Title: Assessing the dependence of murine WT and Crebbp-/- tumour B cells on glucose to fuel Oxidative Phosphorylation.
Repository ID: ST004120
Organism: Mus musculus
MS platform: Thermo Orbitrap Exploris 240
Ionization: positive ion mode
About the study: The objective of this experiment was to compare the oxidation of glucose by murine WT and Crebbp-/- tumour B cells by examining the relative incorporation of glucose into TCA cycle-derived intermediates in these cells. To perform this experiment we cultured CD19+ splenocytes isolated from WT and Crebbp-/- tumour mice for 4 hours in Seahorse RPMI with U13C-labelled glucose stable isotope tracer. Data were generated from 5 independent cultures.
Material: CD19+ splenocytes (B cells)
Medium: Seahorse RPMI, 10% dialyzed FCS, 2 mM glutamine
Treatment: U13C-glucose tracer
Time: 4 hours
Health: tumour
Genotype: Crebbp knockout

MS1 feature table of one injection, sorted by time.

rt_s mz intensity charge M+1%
662 714.560 3.4e5 3 67
662 212.089 3.3e5 - -
662 746.553 5.7e4 - -
663 857.571 8.8e4 - -
665 689.049 7.9e4 - -
665 814.330 5.3e4 - -
666 357.250 1.9e5 1 18
666 779.702 1.6e5 - -
666 445.996 5.5e4 - -
667 218.984 2.5e5 - -
667 779.428 1.5e5 - -
667 715.061 9.0e4 - -
668 814.148 7.8e4 - -
668 179.128 7.6e4 - -
668 622.071 6.2e4 - -
668 715.312 6.0e4 - -
669 746.386 7.2e4 - -
670 194.085 7.9e5 - -
670 779.246 6.4e4 - -
671 714.393 8.9e4 - -
674 142.948 2.2e5 - -
674 300.892 8.8e4 - -
676 281.939 5.6e4 - -
677 212.089 2.9e5 - -
677 203.007 2.0e5 - -
677 116.071 1.5e5 - -
677 243.158 7.3e4 - -
677 714.309 5.5e4 - -
678 133.097 2.9e5 - -
679 857.371 8.6e4 - -
680 217.950 1.3e5 - -
680 201.973 1.0e5 - -
680 212.052 6.0e4 - -
681 410.032 9.1e4 - -
682 315.159 3.0e5 - -
682 382.201 1.5e5 - -
683 105.074 1.5e5 - -
684 354.036 1.6e5 - -
684 715.729 5.2e4 - -
685 194.085 8.2e5 - -
686 523.998 1.4e5 - -
687 316.162 5.1e4 - -
689 212.089 3.1e5 - -
692 212.082 7.2e4 - -
692 212.110 5.3e4 - -
692 399.145 5.3e4 - -
695 689.049 5.7e4 - -
696 194.085 8.1e5 - -
696 828.591 1.2e5 - -
700 118.086 6.8e5 - -
700 319.899 5.0e4 - -
702 212.107 7.5e4 - -
702 814.239 5.1e4 - -
703 255.098 6.6e4 - -
703 746.386 5.4e4 - -
704 212.088 2.9e5 - -
705 617.823 5.8e4 - -
708 194.085 8.2e5 - -
708 212.089 2.7e5 - -
710 617.948 5.1e4 - -
713 246.181 4.4e5 1 14
713 98.071 4.2e5 - -
713 103.087 3.3e5 - -
713 85.076 1.6e5 - -
713 126.103 1.3e5 - -
724 714.560 5.1e4 - -
725 212.138 5.7e4 - -
729 814.148 8.7e4 - -
729 358.201 4.2e5 1 16
729 424.187 9.7e4 - -
729 84.081 8.0e4 - -
729 339.621 5.9e4 - -
730 706.227 5.3e4 - -
730 447.161 5.2e4 - -
731 147.113 5.9e5 1 9
731 354.023 5.5e4 - -
732 212.088 3.2e5 - -
732 130.086 1.2e5 - -
733 194.085 8.4e5 - -
733 251.054 5.4e4 - -
734 710.651 8.5e4 - -
734 223.955 5.2e4 - -
737 238.643 9.4e4 - -
738 176.092 6.3e4 - -
739 261.121 8.0e4 - -
739 128.071 7.2e4 - -
740 618.074 5.5e4 - -
741 421.174 6.8e4 - -
741 617.948 6.2e4 - -
744 220.925 9.6e4 - -
745 212.139 5.7e4 - -
747 118.086 6.6e5 - -
748 176.116 3.1e5 - -
748 175.133 5.9e4 - -
748 212.052 5.4e4 - -
750 621.569 1.0e5 - -
751 130.098 2.0e5 - -
751 621.444 1.8e5 - -
752 175.115 3.7e5 - -
752 175.110 6.2e4 - -
